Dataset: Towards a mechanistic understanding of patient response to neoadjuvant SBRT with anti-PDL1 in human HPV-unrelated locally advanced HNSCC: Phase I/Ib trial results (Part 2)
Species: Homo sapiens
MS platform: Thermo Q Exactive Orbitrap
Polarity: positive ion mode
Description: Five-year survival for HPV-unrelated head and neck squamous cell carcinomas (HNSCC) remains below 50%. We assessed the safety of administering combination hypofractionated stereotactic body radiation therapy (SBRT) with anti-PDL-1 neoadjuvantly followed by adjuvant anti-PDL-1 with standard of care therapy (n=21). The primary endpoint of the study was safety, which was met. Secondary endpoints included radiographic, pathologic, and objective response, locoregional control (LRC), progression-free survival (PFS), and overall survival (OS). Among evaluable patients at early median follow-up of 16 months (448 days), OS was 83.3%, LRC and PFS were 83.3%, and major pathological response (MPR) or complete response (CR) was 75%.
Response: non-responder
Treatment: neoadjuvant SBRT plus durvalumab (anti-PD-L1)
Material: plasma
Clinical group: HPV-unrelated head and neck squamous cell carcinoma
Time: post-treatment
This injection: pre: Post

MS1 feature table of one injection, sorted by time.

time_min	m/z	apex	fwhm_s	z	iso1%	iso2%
4.17	172.996	6.3e4	2	-	-	-
4.17	138.980	5.7e4	2	-	-	-
4.17	162.002	1.5e5	15	-	-	-
4.18	121.023	6.8e4	2	-	-	-
4.19	161.003	1.5e5	16	-	-	-
4.19	190.050	6.1e4	11	-	-	-
4.19	348.014	5.5e4	3	-	-	-
4.19	278.936	5.5e4	3	-	-	-
4.19	94.065	4.8e4	4	-	-	-
4.19	96.044	4.5e4	2	-	-	-
4.19	223.974	4.5e4	2	-	-	-
4.19	342.015	4.4e4	5	-	-	-
4.19	235.092	4.3e4	3	-	-	-
4.19	112.988	3.9e4	2	-	-	-
4.19	164.006	4.9e4	1	-	-	-
4.20	354.285	5.9e4	5	-	-	-
4.20	102.066	6.0e4	9	-	-	-
4.20	203.971	4.2e4	5	-	-	-
4.21	210.009	5.8e4	10	-	-	-
4.21	116.967	5.2e4	2	-	-	-
4.22	172.996	6.3e4	3	-	-	-
4.22	354.041	4.1e4	2	-	-	-
4.22	280.931	5.9e4	3	-	-	-
4.22	357.008	5.1e4	10	-	-	-
4.22	165.994	4.3e4	2	-	-	-
4.22	252.936	4.2e4	6	-	-	-
4.23	84.057	1.6e5	6	-	-	-
4.23	307.914	4.9e4	2	-	-	-
4.23	89.071	4.4e4	2	-	-	-
4.23	236.957	1.2e5	24	-	-	-
4.23	193.504	7.3e4	3	-	-	-
4.23	190.967	5.4e4	8	-	-	-
4.25	144.989	5.3e4	7	-	-	-
4.26	135.926	4.4e4	5	-	-	-
4.26	214.012	4.2e4	4	-	-	-
4.27	304.921	5.5e4	3	-	-	-
4.27	127.075	5.0e4	6	-	-	-
4.27	225.015	4.9e4	4	-	-	-
4.27	187.126	4.6e4	5	-	-	-
4.27	99.969	4.1e4	8	-	-	-
4.28	235.092	4.5e4	31	-	-	-
4.28	224.128	4.3e4	4	-	-	-
4.28	280.931	4.0e4	2	-	-	-
4.28	114.055	3.7e4	3	-	-	-
4.28	355.011	9.1e4	36	-	-	-
4.28	90.008	7.9e4	2	-	-	-
4.28	311.856	7.8e4	6	-	-	-
4.28	238.952	5.3e4	22	-	-	-
4.28	307.899	4.6e4	4	-	-	-
4.28	348.014	4.0e4	3	-	-	-
4.29	321.905	4.1e4	4	-	-	-
4.29	217.954	4.0e4	3	-	-	-
4.29	94.065	3.8e4	3	-	-	-
4.30	163.075	4.3e4	10	-	-	-
4.30	342.015	4.0e4	2	-	-	-
4.30	317.900	3.7e4	2	-	-	-
4.30	139.112	3.5e4	5	-	-	-
4.32	173.081	3.3e4	7	-	-	-
4.33	224.039	4.2e4	5	-	-	-
4.33	310.022	4.1e4	8	-	-	-
4.33	227.015	3.8e4	3	-	-	-
4.33	172.152	3.2e4	2	-	-	-
4.33	290.912	5.6e4	26	-	-	-
4.33	132.048	3.2e4	3	-	-	-
4.34	187.981	4.6e4	21	-	-	-
4.34	118.960	3.5e4	7	-	-	-
4.34	70.991	3.5e4	2	-	-	-
4.35	128.118	6.7e4	23	-	-	-
4.35	144.024	4.0e4	36	-	-	-
4.35	127.075	4.9e4	3	-	-	-
4.36	116.107	3.7e4	2	-	-	-
4.37	179.991	3.5e4	6	-	-	-
4.37	149.966	2.7e4	2	-	-	-
4.38	127.074	4.3e4	6	-	-	-
4.38	117.028	4.1e4	3	-	-	-
4.39	133.033	5.9e4	5	-	-	-
4.39	132.032	5.3e4	3	-	-	-
4.39	363.036	5.3e4	11	-	-	-
4.39	90.008	4.6e4	6	-	-	-
4.39	192.968	4.1e4	3	-	-	-
4.39	342.015	3.7e4	3	-	-	-
4.39	329.918	3.6e4	5	-	-	-
4.39	94.065	3.0e4	2	-	-	-
4.40	142.123	3.7e4	3	-	-	-
4.40	169.086	3.2e4	6	-	-	-
4.40	191.956	2.9e4	3	-	-	-
4.41	172.985	3.4e4	6	-	-	-
4.42	99.014	2.3e5	2	-	-	-
4.42	135.928	4.3e4	6	-	-	-
4.42	102.066	4.0e4	20	-	-	-
4.42	72.044	3.0e4	3	-	-	-
4.42	144.989	3.8e4	6	-	-	-
4.43	100.014	1.8e5	11	-	-	-
4.43	159.084	3.2e4	2	-	-	-
4.43	230.982	3.1e4	2	-	-	-
4.45	224.040	3.1e4	2	-	-	-
4.46	99.014	1.9e5	2	-	-	-
4.46	171.138	3.5e4	6	-	-	-
4.46	151.075	3.4e4	2	-	-	-
4.46	105.520	3.3e4	3	-	-	-
4.46	117.102	3.2e4	2	-	-	-
4.46	140.082	4.7e4	39	-	-	-
4.46	173.081	4.0e4	2	-	-	-
4.46	235.169	3.8e4	14	-	-	-
4.46	200.991	3.3e4	4	-	-	-
4.47	112.520	2.4e5	2	-	-	-
4.47	357.008	4.5e4	13	-	-	-
4.47	201.991	4.1e4	5	-	-	-
4.47	304.921	4.0e4	8	-	-	-
4.47	227.200	3.7e4	3	-	-	-
4.47	290.978	3.2e4	2	-	-	-
4.47	114.066	3.0e4	12	-	-	-
4.47	130.533	6.0e4	6	-	-	-
4.47	307.914	3.2e4	12	-	-	-
4.48	120.026	4.0e4	3	-	-	-
4.48	316.927	3.3e4	5	-	-	-
4.48	127.075	5.5e4	8	-	-	-
4.48	159.965	3.5e4	4	-	-	-
4.49	99.014	1.8e5	2	-	-	-
4.50	110.522	2.5e5	4	-	-	-
4.50	488.961	3.8e4	19	-	-	-
4.50	189.997	2.9e4	6	-	-	-
4.50	195.962	4.0e4	9	-	-	-
4.50	187.931	3.8e4	13	-	-	-
4.50	128.971	3.7e4	11	-	-	-
4.50	230.982	2.8e4	4	-	-	-
4.50	137.923	2.8e4	4	-	-	-
4.51	86.084	4.0e4	13	-	-	-
4.51	116.082	3.1e4	3	-	-	-
4.51	177.980	2.8e4	2	-	-	-
4.51	79.997	4.6e4	31	-	-	-
4.51	97.040	3.2e4	8	-	-	-
4.51	123.117	3.0e4	5	-	-	-
4.52	99.014	1.4e5	1	-	-	-
4.52	147.077	3.8e4	27	-	-	-
4.52	126.956	3.1e4	2	-	-	-
4.53	192.968	3.5e4	7	-	-	-
4.53	126.055	3.4e4	2	-	-	-
4.55	109.022	1.6e5	4	-	-	-
4.55	215.010	3.5e4	2	-	-	-
4.55	223.096	3.5e4	9	-	-	-
4.55	139.039	3.2e4	3	-	-	-
4.55	129.091	2.8e4	6	-	-	-
4.55	195.138	2.7e4	2	-	-	-
4.55	151.075	2.6e4	4	-	-	-
4.56	91.050	3.5e4	6	-	-	-
4.56	99.969	2.8e4	2	-	-	-
4.57	310.022	3.5e4	7	-	-	-
4.57	127.075	5.7e4	5	-	-	-
4.57	143.931	4.1e4	25	-	-	-
4.57	126.967	3.7e4	3	-	-	-
4.57	165.963	3.3e4	10	-	-	-
4.57	238.004	3.2e4	3	-	-	-
4.57	98.955	3.1e4	6	-	-	-
4.57	307.899	2.9e4	6	-	-	-
4.58	99.014	1.4e5	9	-	-	-
4.58	110.522	1.4e5	12	-	-	-
4.58	351.012	4.2e4	13	-	-	-
4.58	328.915	4.0e4	2	-	-	-
4.58	97.065	3.5e4	11	-	-	-
4.58	126.956	3.3e4	5	-	-	-
4.59	109.022	1.1e5	3	-	-	-
4.59	326.879	4.6e4	11	-	-	-
4.59	322.887	3.8e4	4	-	-	-
4.59	133.097	3.1e4	2	-	-	-
4.59	213.185	3.0e4	8	-	-	-
4.59	241.216	3.0e4	3	-	-	-
4.60	127.075	6.4e4	5	-	-	-
4.60	83.086	3.3e4	4	-	-	-
4.61	252.943	3.2e4	8	-	-	-
4.61	241.998	3.1e4	8	-	-	-
4.61	237.945	3.3e4	2	-	-	-
4.63	151.075	3.7e4	11	-	-	-
4.63	354.285	2.8e4	5	-	-	-
4.63	172.170	2.7e4	3	-	-	-
4.64	140.983	1.1e5	13	-	-	-
4.64	116.524	4.9e4	10	-	-	-
4.64	88.023	3.9e4	12	-	-	-
4.64	155.070	3.3e4	8	-	-	-
4.64	149.988	3.1e4	2	-	-	-
4.64	160.986	7.6e4	15	-	-	-
4.64	195.962	3.8e4	1	-	-	-
4.64	234.133	3.7e4	13	-	-	-
4.64	144.989	3.6e4	24	-	-	-
4.64	176.927	3.3e4	3	-	-	-
4.64	135.117	3.3e4	4	-	-	-
4.64	135.080	3.0e4	4	-	-	-
4.64	101.096	3.0e4	5	-	-	-
4.64	146.081	2.9e4	6	-	-	-
4.64	133.097	2.9e4	3	-	-	-
4.65	135.928	3.6e4	21	-	-	-
4.65	137.923	3.4e4	20	-	-	-
4.65	326.937	3.2e4	4	-	-	-
4.65	127.087	2.7e4	2	-	-	-
4.65	86.084	2.6e4	1	-	-	-
4.66	137.079	3.3e4	3	-	-	-
4.66	85.028	3.0e4	10	-	-	-
4.67	112.076	3.1e4	6	-	-	-
4.67	94.065	3.0e4	4	-	-	-
4.67	109.022	1.0e5	8	-	-	-
4.67	97.040	3.2e4	10	-	-	-
4.67	91.050	3.0e4	4	-	-	-
4.67	138.055	2.6e4	3	-	-	-
4.67	105.520	2.4e4	3	-	-	-
4.68	159.962	3.1e4	14	-	-	-
4.69	163.940	2.7e4	3	-	-	-
4.70	215.016	3.6e4	4	-	-	-
4.70	211.136	3.5e4	3	-	-	-
4.70	81.521	3.5e4	8	-	-	-
4.70	177.980	3.4e4	4	-	-	-
4.70	118.943	3.3e4	20	-	-	-
4.70	159.102	3.2e4	3	-	-	-
4.70	150.014	3.1e4	8	-	-	-
4.70	106.520	4.3e4	16	-	-	-
4.70	125.529	3.8e4	8	-	-	-
4.70	84.057	3.6e4	3	-	-	-
4.71	98.955	3.1e4	19	-	-	-
4.72	111.080	2.8e4	3	-	-	-
4.73	139.039	3.1e4	13	-	-	-
4.74	290.912	3.4e4	4	-	-	-
4.74	173.977	3.4e4	3	-	-	-
4.74	173.117	3.3e4	6	-	-	-
4.74	180.950	3.0e4	5	-	-	-
4.74	180.034	3.0e4	4	-	-	-
4.74	115.039	2.9e4	2	-	-	-
4.74	187.931	2.7e4	5	-	-	-
4.74	141.999	2.3e4	2	-	-	-
4.74	228.232	2.7e4	3	-	-	-
4.74	129.054	2.5e4	5	-	-	-
4.75	308.887	3.4e4	5	-	-	-
4.75	132.048	2.9e4	4	-	-	-
4.75	133.097	3.1e4	4	-	-	-
4.75	146.961	3.0e4	9	-	-	-
4.75	326.937	2.9e4	3	-	-	-
4.75	267.901	2.7e4	9	-	-	-
4.76	126.055	2.5e4	5	-	-	-
4.76	199.180	2.5e4	1	-	-	-
4.77	177.980	2.8e4	3	-	-	-
4.77	92.071	2.9e4	5	-	-	-
4.78	160.985	4.8e4	1	-	-	-
4.78	101.096	3.0e4	3	-	-	-
4.78	183.138	2.7e4	2	-	-	-
4.78	121.028	2.3e4	5	-	-	-
4.81	235.092	2.9e4	2	-	-	-
4.81	97.065	2.9e4	6	-	-	-
4.81	91.050	2.9e4	2	-	-	-
4.81	115.039	2.8e4	3	-	-	-
4.82	109.022	9.1e4	4	-	-	-
4.82	160.986	7.1e4	4	-	-	-
4.82	132.035	5.6e4	4	-	-	-
4.82	166.943	4.7e4	23	-	-	-
4.82	81.521	4.4e4	4	-	-	-
4.82	363.035	4.4e4	24	-	-	-
4.82	127.112	3.1e4	6	-	-	-
4.82	228.232	3.0e4	6	-	-	-
4.82	192.968	2.9e4	4	-	-	-
4.82	133.097	2.8e4	3	-	-	-
4.82	127.087	2.8e4	3	-	-	-
4.82	139.087	2.8e4	2	-	-	-
4.82	187.008	2.8e4	5	-	-	-
4.82	168.123	2.7e4	4	-	-	-
4.82	155.967	2.7e4	5	-	-	-
4.82	215.016	2.6e4	5	-	-	-
4.83	321.905	4.3e4	28	-	-	-
4.83	162.981	4.1e4	10	-	-	-
4.83	213.185	3.6e4	11	-	-	-
4.83	307.899	3.1e4	2	-	-	-
4.83	137.079	3.0e4	9	-	-	-
4.83	159.006	2.7e4	10	-	-	-
4.83	126.091	2.6e4	3	-	-	-
4.83	304.921	2.6e4	5	-	-	-
4.84	99.014	1.2e5	12	-	-	-
4.84	153.938	5.0e4	7	-	-	-
4.84	169.960	3.9e4	31	-	-	-
4.84	123.080	3.2e4	14	-	-	-
4.84	132.048	3.0e4	5	-	-	-
4.84	149.988	2.8e4	5	-	-	-
4.84	151.075	2.6e4	3	-	-	-
4.84	209.153	2.6e4	5	-	-	-
4.84	109.022	7.4e4	2	-	-	-
4.84	234.133	4.0e4	13	-	-	-
4.84	180.951	3.3e4	5	-	-	-
4.84	129.091	3.2e4	18	-	-	-
4.85	135.117	3.0e4	8	-	-	-
4.87	140.983	8.9e4	5	-	-	-
4.87	193.999	3.2e4	5	-	-	-
4.87	115.039	2.8e4	3	-	-	-
4.88	133.097	2.8e4	2	-	-	-
4.88	79.997	3.4e4	8	-	-	-
4.88	110.514	3.0e4	3	-	-	-
4.88	91.050	2.8e4	7	-	-	-
4.89	84.057	2.9e4	4	-	-	-
4.90	137.096	3.4e4	13	-	-	-
4.90	81.521	3.1e4	4	-	-	-
4.90	124.039	3.5e4	5	-	-	-
4.90	107.950	2.4e4	1	-	-	-
4.91	187.931	3.3e4	4	-	-	-
4.91	139.039	3.8e4	6	-	-	-
4.92	252.943	2.6e4	7	-	-	-
4.93	215.010	3.3e4	5	-	-	-
4.93	304.921	3.1e4	3	-	-	-
4.93	354.285	2.8e4	2	-	-	-
4.93	160.986	8.0e4	5	-	-	-
4.94	238.004	3.3e4	4	-	-	-
4.94	102.066	3.0e4	1	-	-	-
4.95	146.961	3.2e4	4	-	-	-
4.95	158.118	2.9e4	3	-	-	-
4.99	160.097	3.0e4	3	-	-	-
